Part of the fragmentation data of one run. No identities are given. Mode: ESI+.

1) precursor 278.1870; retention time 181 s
DOMINANT, above 33% of base peak	234.9521
INTERMEDIATE, 8-33%	216.9417 / 235.9529 / 236.9521 / 252.9633
MINOR, below 8%	81.0707 / 84.9586 / 99.0441 / 115.0403 / 120.0803 / 123.1174 / 134.9415 / 145.0511 / 152.9541 / 159.0668 / 170.9620 / 171.1256 / 188.9748 / 198.9307 / 198.9590 / 199.9258 / 202.1087 / 216.1269 / 216.9715 / 217.9435 / 218.9401 / 230.9325 / 234.9007 / 248.9433 / 253.9624 / 254.9610 / 257.9691 / 258.1724 / 266.9541

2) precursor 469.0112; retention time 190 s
DOMINANT, above 33% of base peak	129.1027 / 467.2626
INTERMEDIATE, 8-33%	84.0814 / 86.0955 / 110.0723 / 120.0789 / 130.0671 / 136.0755 / 159.0935 / 186.1247 / 368.8817 / 382.2137 / 430.8887 / 446.8541
MINOR, below 8%	70.0666 / 153.1006 / 185.1649 / 201.1270 / 235.1117 / 329.8991 / 330.3954 / 359.8813 / 370.8852 / 376.8598 / 383.2237 / 418.1556 / 429.1562 / 429.8495 / 430.8468 / 467.1978

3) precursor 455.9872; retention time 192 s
DOMINANT, above 33% of base peak	110.0739 / 120.0842 / 136.0796 / 235.1247 / 237.1303
INTERMEDIATE, 8-33%	84.0468 / 84.0834 / 101.0733 / 129.1049 / 130.0909 / 137.0818 / 147.1168 / 166.0662 / 174.0949 / 192.1071 / 195.0932 / 207.1287 / 257.1479 / 283.1501 / 285.1408 / 400.1716
MINOR, below 8%	70.0681 / 111.0775 / 121.0868 / 162.1057 / 167.0986 / 197.1102 / 212.1224 / 225.1063 / 236.1277 / 246.1885 / 263.1086 / 282.1273 / 382.1570 / 382.1967 / 390.6838

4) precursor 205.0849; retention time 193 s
DOMINANT, above 33% of base peak	164.0445
INTERMEDIATE, 8-33%	163.0370 / 165.0478 / 174.9902
MINOR, below 8%	106.0677 / 131.0635 / 136.0252 / 156.9782 / 158.9951 / 163.9762 / 166.0413 / 172.9769 / 184.9747 / 200.9509 / 205.0835

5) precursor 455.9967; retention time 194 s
DOMINANT, above 33% of base peak	110.0764 / 120.0861 / 136.0819
INTERMEDIATE, 8-33%	70.0695 / 84.0846 / 86.0998 / 129.1078 / 130.0948 / 162.1086 / 166.0679 / 192.1123 / 193.1035 / 195.0986 / 207.1325 / 225.1126 / 235.1299 / 237.1347 / 246.1876 / 257.1544 / 285.1453 / 359.8858 / 370.8979 / 382.1664 / 382.2029 / 400.1822 / 453.2696
MINOR, below 8%	84.0489 / 121.0877 / 137.0863 / 176.1170 / 213.1294 / 238.1334 / 264.1363 / 283.1555 / 368.8932 / 414.8668

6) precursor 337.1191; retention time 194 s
DOMINANT, above 33% of base peak	136.0675 / 148.0690 / 204.1328 / 294.9305 / 312.9424
INTERMEDIATE, 8-33%	124.0819 / 164.1157 / 165.1196 / 276.9193 / 290.9095 / 295.9307 / 296.9251 / 299.9132 / 308.9233 / 313.9423 / 337.1190
MINOR, below 8%	103.0583 / 125.0849 / 149.0699 / 202.1156 / 317.9482 / 320.8992

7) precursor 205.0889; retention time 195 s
DOMINANT, above 33% of base peak	164.0475
INTERMEDIATE, 8-33%	163.0401 / 165.0503 / 174.9928
MINOR, below 8%	84.9641 / 105.0372 / 106.0700 / 116.0432 / 131.0648 / 136.0308 / 138.9720 / 140.9868 / 142.0253 / 149.0669 / 151.0678 / 156.9809 / 158.0737 / 160.0355 / 166.0459 / 172.9768 / 178.0454 / 184.9764 / 193.9569 / 205.0857

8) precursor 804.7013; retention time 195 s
DOMINANT, above 33% of base peak	129.1080 / 185.1732 / 213.1706 / 804.7026
INTERMEDIATE, 8-33%	72.0843 / 84.0859 / 86.1003 / 136.0822 / 159.0974 / 175.1259 / 186.1296 / 186.1783 / 201.1361 / 226.1268 / 244.1379 / 274.1161 / 389.1462 / 488.3005 / 651.8367 / 657.3828 / 688.3953 / 745.4169 / 746.4223 / 751.1673 / 751.6700 / 779.6825
MINOR, below 8%	110.0768 / 130.1134 / 258.1238 / 373.1960 / 607.8391 / 708.8542 / 718.3181

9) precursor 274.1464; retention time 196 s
DOMINANT, above 33% of base peak	110.0750 / 120.0849 / 234.9595
INTERMEDIATE, 8-33%	103.0575 / 216.9485 / 252.9709
MINOR, below 8%	83.0632 / 93.0472 / 93.0731 / 104.0622 / 105.0482 / 111.0787 / 121.0881 / 156.0833 / 162.1084 / 166.0673 / 198.9375 / 207.1317 / 212.1252 / 234.9018 / 235.1258 / 235.9597 / 236.9585 / 248.9481 / 253.9695 / 257.9740 / 260.9246

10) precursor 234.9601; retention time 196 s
DOMINANT, above 33% of base peak	234.9597
INTERMEDIATE, 8-33%	198.9368 / 216.9459
MINOR, below 8%	84.9637 / 156.9774 / 168.9819 / 174.9942 / 176.9462 / 184.9745 / 186.9452 / 193.9532 / 194.9558 / 200.9547 / 203.9435 / 232.9389

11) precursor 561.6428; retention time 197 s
DOMINANT, above 33% of base peak	84.0823 / 110.0730 / 129.1047 / 159.0948 / 204.1378 / 223.1591 / 251.1544 / 390.2179
INTERMEDIATE, 8-33%	86.0980 / 130.0679 / 130.0881 / 138.0687 / 143.1210 / 147.1157 / 160.0974 / 178.1375 / 217.0864 / 224.1617 / 240.1386 / 252.1568 / 258.1489 / 288.1259 / 352.2027 / 424.7240 / 433.7303 / 434.2321 / 467.2327 / 469.2469 / 510.2760 / 538.2686 / 561.6425
MINOR, below 8%	111.0756 / 130.1069 / 290.1645 / 329.1880 / 391.2243

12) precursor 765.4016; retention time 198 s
DOMINANT, above 33% of base peak	86.0978 / 102.0564 / 148.0633 / 185.1678 / 213.1637 / 261.1486
INTERMEDIATE, 8-33%	72.0831 / 84.0460 / 84.0816 / 129.0678 / 129.1046 / 130.0528 / 136.0780 / 157.1363 / 159.0946 / 185.1326 / 186.1708 / 201.0918 / 214.1660 / 244.1343 / 258.1130 / 262.1537 / 274.1078 / 300.1951 / 389.1345 / 621.8467 / 682.3528 / 682.6057 / 682.8589 / 683.1111 / 700.1104 / 700.3623 / 700.6161
MINOR, below 8%	332.1896 / 622.3472 / 650.3500

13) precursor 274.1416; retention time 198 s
DOMINANT, above 33% of base peak	234.9553
INTERMEDIATE, 8-33%	110.0738 / 120.0820 / 216.9448 / 252.9670
MINOR, below 8%	84.9614 / 103.0557 / 158.9299 / 162.1061 / 198.9332 / 198.9600 / 230.9337 / 235.9554 / 236.9549 / 248.9449 / 253.9662 / 257.9699 / 260.9199

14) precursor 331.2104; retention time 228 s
DOMINANT, above 33% of base peak	331.2110
INTERMEDIATE, 8-33%	260.9168 / 329.1956
MINOR, below 8%	149.0574 / 255.1129 / 269.9238 / 290.8986 / 299.9011 / 308.9126

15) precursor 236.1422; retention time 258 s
DOMINANT, above 33% of base peak	136.0534 / 142.1238
INTERMEDIATE, 8-33%	84.9608 / 143.1241 / 193.9486 / 198.9300 / 202.9552 / 216.9418 / 236.1422
MINOR, below 8%	138.0508 / 168.9760 / 184.9706 / 194.9446 / 200.9446

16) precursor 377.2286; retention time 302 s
DOMINANT, above 33% of base peak	377.2232
INTERMEDIATE, 8-33%	303.1458 / 308.9083
MINOR, below 8%	241.1467 / 267.1320 / 285.1388 / 290.8955 / 327.8904 / 329.1306 / 356.8843 / 375.2114

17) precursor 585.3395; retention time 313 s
DOMINANT, above 33% of base peak	216.1231
INTERMEDIATE, 8-33%	123.1176 / 159.0680 / 202.1065 / 217.1274 / 371.2209 / 558.0137 / 585.3379
MINOR, below 8%	102.0902 / 124.1187 / 324.2131 / 422.8518 / 446.8705

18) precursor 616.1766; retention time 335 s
DOMINANT, above 33% of base peak	616.1773
INTERMEDIATE, 8-33%	557.1640 / 558.1669
MINOR, below 8%	498.1497 / 540.0080 / 543.1540 / 555.1680 / 556.1718 / 559.1712 / 614.1830

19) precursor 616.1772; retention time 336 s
DOMINANT, above 33% of base peak	616.1778
INTERMEDIATE, 8-33%	557.1644 / 558.1672
MINOR, below 8%	498.1512 / 543.1492 / 555.1680 / 556.1694 / 559.1699 / 614.1827

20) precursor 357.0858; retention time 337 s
DOMINANT, above 33% of base peak	97.9683 / 115.9794 / 337.0745 / 346.0788
INTERMEDIATE, 8-33%	129.9923 / 133.9898 / 151.9977 / 262.9232 / 290.8967 / 308.9076 / 316.0700 / 325.0739 / 329.0606 / 336.0753
MINOR, below 8%	311.0536

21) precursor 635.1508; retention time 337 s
DOMINANT, above 33% of base peak	616.1772 / 617.1804
INTERMEDIATE, 8-33%	557.1649 / 618.1852 / 632.1756 / 633.1818
MINOR, below 8%	498.1517 / 518.1422 / 555.1615 / 558.1668 / 559.1729 / 560.1454 / 573.1567 / 574.1705 / 586.1371 / 588.1808 / 590.1672 / 591.1694 / 603.6766 / 604.1420 / 613.1279 / 614.1801 / 615.1797 / 616.0481 / 619.1777 / 624.1773 / 624.6860 / 627.1293 / 628.1444 / 629.1700 / 631.1342 / 632.6898 / 635.1544

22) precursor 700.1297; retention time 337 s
DOMINANT, above 33% of base peak	672.1349 / 673.1375 / 690.1450 / 691.1479
INTERMEDIATE, 8-33%	670.1433 / 674.1405 / 692.1509
MINOR, below 8%	129.1010 / 364.2177 / 458.8397 / 498.2915 / 604.1396 / 610.1517 / 614.1472 / 628.1461 / 631.1245 / 632.1730 / 644.0164 / 645.1427 / 654.1289 / 655.1305 / 660.1702 / 663.1295 / 663.6338 / 664.1371 / 671.1488 / 672.0612 / 672.5542 / 675.1441 / 676.1259 / 686.1398 / 688.0931 / 688.1526 / 689.1518 / 693.1510 / 698.3983

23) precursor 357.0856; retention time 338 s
DOMINANT, above 33% of base peak	97.9682 / 133.9901 / 337.0732
INTERMEDIATE, 8-33%	115.9795 / 152.0017 / 262.9182 / 323.0708 / 325.0753 / 328.0668 / 329.0579 / 334.0801 / 346.0808
MINOR, below 8%	271.9224 / 311.0656 / 320.0619 / 322.0566 / 327.0705 / 332.0788 / 336.0695 / 337.0184 / 339.0728 / 355.0792

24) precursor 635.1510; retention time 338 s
DOMINANT, above 33% of base peak	616.1772 / 617.1799
INTERMEDIATE, 8-33%	557.1645 / 633.1797
MINOR, below 8%	558.1680 / 559.1494 / 573.1566 / 574.1591 / 588.1837 / 591.1663 / 603.6711 / 604.1605 / 605.1537 / 613.1219 / 614.1205 / 614.1806 / 615.1808 / 616.0349 / 618.1831 / 619.1863 / 624.1792 / 624.6821 / 628.1531 / 629.1420 / 631.1302 / 632.1745 / 635.1511

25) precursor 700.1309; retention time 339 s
DOMINANT, above 33% of base peak	672.1346 / 673.1386 / 690.1462 / 691.1490
INTERMEDIATE, 8-33%	654.1268 / 663.1304 / 663.6349 / 674.1432 / 688.1489
MINOR, below 8%	498.2884 / 586.1353 / 604.1511 / 610.1405 / 628.1378 / 629.1442 / 631.1262 / 632.1673 / 646.1492 / 647.1586 / 652.1362 / 655.1398 / 660.1646 / 662.1309 / 664.1389 / 670.1403 / 671.1426 / 671.9897 / 675.1440 / 676.1366 / 686.1390 / 689.1553 / 689.9926 / 692.1465 / 693.1562 / 698.3958 / 700.1254

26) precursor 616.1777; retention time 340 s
DOMINANT, above 33% of base peak	557.1647 / 616.1782
INTERMEDIATE, 8-33%	558.1675
MINOR, below 8%	498.1508 / 543.1489 / 555.1691 / 556.1734 / 559.1698 / 614.1827

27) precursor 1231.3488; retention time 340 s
DOMINANT, above 33% of base peak	615.1700 / 616.1741 / 1231.3486
INTERMEDIATE, 8-33%	571.1802 / 617.1773
MINOR, below 8%	498.1515 / 499.1519 / 560.1518 / 569.1839 / 570.1794 / 572.1837 / 573.1837 / 597.1586 / 598.1618 / 613.1754 / 614.1786 / 618.1823 / 1213.3374 / 1229.3527

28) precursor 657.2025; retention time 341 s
DOMINANT, above 33% of base peak	616.1777 / 617.1807
INTERMEDIATE, 8-33%	557.1654 / 618.1840
MINOR, below 8%	558.1674 / 614.1821 / 615.1838 / 619.1868 / 634.1875

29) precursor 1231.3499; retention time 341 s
DOMINANT, above 33% of base peak	615.1694 / 616.1740 / 1231.3485
INTERMEDIATE, 8-33%	571.1794 / 617.1780
MINOR, below 8%	498.1529 / 499.1522 / 542.1420 / 555.1461 / 560.1520 / 569.1782 / 570.1754 / 572.1816 / 573.1828 / 597.1578 / 598.1636 / 613.1741 / 614.1787 / 618.1804 / 1213.3419 / 1229.3506

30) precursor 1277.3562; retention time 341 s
DOMINANT, above 33% of base peak	615.1695 / 616.1738 / 1231.3477 / 1232.3518
INTERMEDIATE, 8-33%	571.1800 / 617.1764 / 1229.3499 / 1233.3531
MINOR, below 8%	498.1507 / 542.1399 / 560.1505 / 569.1841 / 572.1819 / 573.1849 / 597.1564 / 598.1629 / 613.1749 / 614.1776 / 618.1814 / 1213.3389 / 1214.3306 / 1230.3544 / 1234.3580

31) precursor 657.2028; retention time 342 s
DOMINANT, above 33% of base peak	616.1775 / 617.1804
INTERMEDIATE, 8-33%	557.1646
MINOR, below 8%	558.1678 / 614.1822 / 615.1848 / 618.1831 / 619.1861 / 634.1881

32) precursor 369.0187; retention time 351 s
DOMINANT, above 33% of base peak	337.0738
INTERMEDIATE, 8-33%	85.0291 / 97.9675 / 115.9794 / 133.9886 / 193.9471 / 317.9911 / 325.0752 / 329.0606 / 346.0807
MINOR, below 8%	146.9985 / 149.0133 / 316.0811 / 329.8904 / 338.0372

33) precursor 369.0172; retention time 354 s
DOMINANT, above 33% of base peak	97.9675 / 337.0728 / 346.0775
INTERMEDIATE, 8-33%	85.0280 / 115.9791 / 133.9895 / 152.0013 / 193.9459 / 299.9038 / 311.2132 / 325.0763 / 329.0585

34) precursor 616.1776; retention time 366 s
DOMINANT, above 33% of base peak	557.1641 / 616.1774
INTERMEDIATE, 8-33%	558.1689 / 614.1782
MINOR, below 8%	255.2323 / 393.9740 / 466.2162 / 475.9886 / 477.9935 / 498.1543 / 499.1566 / 540.0004 / 544.1525 / 554.1404 / 555.1679 / 556.1751 / 558.0169 / 559.1699 / 572.1492 / 573.1628 / 586.1626

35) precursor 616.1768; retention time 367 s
DOMINANT, above 33% of base peak	616.1774
INTERMEDIATE, 8-33%	557.1642 / 558.1660 / 614.1799
MINOR, below 8%	255.2332 / 477.9917 / 498.1555 / 499.1644 / 540.0097 / 543.1448 / 555.1683 / 556.1816 / 559.1698 / 572.1516 / 573.1548 / 614.1031

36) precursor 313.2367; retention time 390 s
DOMINANT, above 33% of base peak	313.2361
INTERMEDIATE, 8-33%	104.1086 / 105.0335 / 149.0610 / 184.0744
MINOR, below 8%	112.9897 / 299.9070

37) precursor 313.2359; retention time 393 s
DOMINANT, above 33% of base peak	313.2360
INTERMEDIATE, 8-33%	105.0344 / 149.0609
MINOR, below 8%	174.8997 / 192.9089 / 228.9198 / 248.9410 / 283.8936 / 299.9014

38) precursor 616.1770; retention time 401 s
DOMINANT, above 33% of base peak	616.1760
INTERMEDIATE, 8-33%	557.1660 / 558.1663 / 614.1820
MINOR, below 8%	477.9896 / 507.2146 / 525.2228 / 540.0056 / 555.1626 / 559.1637 / 572.1484

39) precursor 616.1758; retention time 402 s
DOMINANT, above 33% of base peak	616.1760
INTERMEDIATE, 8-33%	557.1624 / 558.1688
MINOR, below 8%	184.0714 / 477.9757 / 507.2193 / 540.0114 / 555.1758 / 556.1760 / 558.0166 / 614.1820 / 614.3860

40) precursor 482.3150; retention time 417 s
DOMINANT, above 33% of base peak	283.2645
INTERMEDIATE, 8-33%	275.1552 / 284.2651
MINOR, below 8%	285.2720 / 310.3121 / 482.3151

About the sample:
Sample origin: Mus musculus
Instrument: impact
Preparation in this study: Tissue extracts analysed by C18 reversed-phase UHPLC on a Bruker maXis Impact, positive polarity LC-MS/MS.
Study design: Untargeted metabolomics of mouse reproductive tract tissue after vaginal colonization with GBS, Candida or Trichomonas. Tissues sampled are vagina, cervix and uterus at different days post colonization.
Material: uterus
Method: C18 RP-UHPLC positive maXis Impact
Treatment: Trichomonas colonization
MassIVE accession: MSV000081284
